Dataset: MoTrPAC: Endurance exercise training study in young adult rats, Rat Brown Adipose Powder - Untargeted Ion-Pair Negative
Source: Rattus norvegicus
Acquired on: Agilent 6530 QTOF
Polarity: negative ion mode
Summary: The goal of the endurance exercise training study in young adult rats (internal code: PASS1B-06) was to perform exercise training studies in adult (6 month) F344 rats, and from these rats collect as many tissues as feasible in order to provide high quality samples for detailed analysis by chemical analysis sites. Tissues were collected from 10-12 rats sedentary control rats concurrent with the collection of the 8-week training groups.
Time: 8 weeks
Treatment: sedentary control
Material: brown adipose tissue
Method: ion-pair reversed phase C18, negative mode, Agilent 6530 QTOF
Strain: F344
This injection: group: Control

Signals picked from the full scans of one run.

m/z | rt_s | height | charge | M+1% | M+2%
674.030 | 659 | 4.1e3 | - | - | -
346.056 | 659 | 2.2e3 | - | - | -
225.927 | 661 | 2.9e3 | - | - | -
748.115 | 663 | 6.2e3 | 1 | 29 | -
462.191 | 665 | 5.4e3 | 1 | 37 | 12
486.877 | 669 | 5.0e3 | - | - | -
401.899 | 669 | 4.6e3 | - | - | -
231.943 | 669 | 3.9e3 | - | - | -
571.855 | 670 | 4.9e3 | - | - | -
316.921 | 670 | 3.2e3 | - | - | -
187.007 | 671 | 3.5e3 | - | - | -
1081.720 | 671 | 2.5e3 | - | - | -
194.989 | 672 | 5.6e3 | - | - | -
656.832 | 672 | 3.9e3 | - | - | -
826.787 | 672 | 3.5e3 | - | - | -
996.742 | 672 | 2.8e3 | - | - | -
800.145 | 673 | 8.0e3 | 1 | 29 | 12
100.934 | 673 | 7.6e3 | - | - | -
395.149 | 673 | 5.3e3 | 1 | 34 | -
241.011 | 673 | 4.0e3 | - | - | -
133.924 | 673 | 2.7e3 | - | - | -
99.926 | 673 | 2.4e3 | - | - | -
459.193 | 673 | 2.4e3 | 1 | 23 | -
115.921 | 674 | 8.2e3 | - | - | -
1086.186 | 674 | 3.8e3 | 1 | 38 | -
116.928 | 674 | 3.8e3 | - | - | -
741.810 | 674 | 3.7e3 | - | - | -
911.764 | 674 | 3.6e3 | - | - | -
822.126 | 674 | 3.0e3 | 1 | 54 | -
112.986 | 674 | 2.5e3 | - | - | -
1064.204 | 675 | 6.3e3 | 1 | 43 | 27
1125.090 | 675 | 6.0e3 | 1 | 61 | -
161.914 | 675 | 5.1e3 | - | - | -
126.988 | 675 | 3.7e3 | - | - | -
1146.069 | 676 | 5.8e3 | - | - | -
128.950 | 676 | 2.4e3 | - | - | -
63.993 | 677 | 5.0e3 | - | - | -
226.995 | 677 | 3.8e3 | - | - | -
62.988 | 677 | 3.7e3 | - | - | -
561.541 | 677 | 2.9e3 | 2 | 44 | -
125.984 | 677 | 2.6e3 | - | - | -
1097.634 | 678 | 3.4e3 | 2 | 82 | -
1099.136 | 678 | 2.9e3 | 2 | 69 | -
1127.098 | 679 | 7.8e3 | 1 | 59 | 67
1109.124 | 679 | 5.5e3 | 1 | 72 | 48
1131.102 | 679 | 4.8e3 | 1 | 51 | 32
546.076 | 679 | 4.4e3 | 2 | 54 | -
207.011 | 679 | 2.3e3 | - | - | -
563.044 | 679 | 2.1e3 | 2 | 43 | -
1104.148 | 680 | 7.5e3 | 2 | 68 | -
1153.087 | 680 | 3.3e3 | 1 | 49 | 38
1147.073 | 680 | 2.2e3 | - | - | -
1014.150 | 681 | 6.7e3 | 1 | 41 | 22
1115.639 | 681 | 5.2e3 | 1 | 35 | -
1149.081 | 681 | 3.7e3 | 1 | 37 | 62
1126.631 | 681 | 2.8e3 | 1 | 39 | -
1148.094 | 681 | 2.2e3 | - | - | -
1036.132 | 682 | 2.8e3 | 1 | 58 | 35
940.620 | 682 | 2.3e3 | 2 | 95 | -
951.611 | 682 | 2.1e3 | 1 | 45 | -
1149.975 | 683 | 4.3e3 | - | - | -
874.117 | 683 | 2.3e3 | - | - | -
1064.998 | 684 | 7.5e3 | - | - | -
852.140 | 684 | 5.9e3 | 1 | 27 | 17
1103.143 | 685 | 3.7e3 | - | - | -
415.211 | 686 | 3.0e3 | - | - | -
478.185 | 687 | 4.5e3 | 1 | 22 | -
399.323 | 688 | 7.7e3 | 1 | 27 | -
685.133 | 688 | 5.5e3 | 2 | 52 | -
402.297 | 688 | 5.5e3 | 1 | 26 | -
339.301 | 688 | 3.7e3 | 1 | 19 | -
549.169 | 688 | 2.8e3 | - | - | -
937.060 | 689 | 5.6e3 | 1 | 41 | 16
915.077 | 690 | 5.1e3 | 1 | 35 | -
852.088 | 690 | 4.8e3 | 1 | 40 | 23
1022.036 | 690 | 3.9e3 | 1 | 43 | 20
1107.015 | 690 | 3.4e3 | 1 | 33 | 22
1191.991 | 690 | 2.9e3 | 1 | 34 | 22
780.123 | 691 | 2.6e3 | - | - | -
1055.349 | 691 | 2.3e3 | - | - | -
369.241 | 692 | 2.8e3 | 1 | 38 | -
712.126 | 692 | 2.2e3 | - | - | -
231.944 | 693 | 4.8e3 | - | - | -
882.081 | 693 | 2.3e3 | 1 | 28 | -
637.288 | 694 | 2.2e3 | - | - | -
818.013 | 695 | 4.1e3 | 2 | 63 | -
866.160 | 696 | 2.6e3 | 1 | 38 | -
1166.152 | 699 | 4.7e3 | 1 | 42 | 26
343.260 | 699 | 2.5e3 | - | - | -
560.591 | 700 | 4.9e3 | 2 | 38 | -
1188.132 | 700 | 2.6e3 | 1 | 54 | 25
477.184 | 701 | 6.9e3 | 1 | 21 | -
168.989 | 701 | 6.5e3 | - | - | -
357.312 | 703 | 3.8e3 | 1 | 32 | -
784.149 | 704 | 7.4e3 | 1 | 26 | 13
1104.177 | 704 | 2.5e3 | - | - | -
380.031 | 704 | 2.1e3 | - | - | -
756.184 | 706 | 4.4e3 | 1 | 31 | -
201.023 | 707 | 9.4e3 | 1 | 11 | -
485.335 | 708 | 3.4e3 | - | - | -
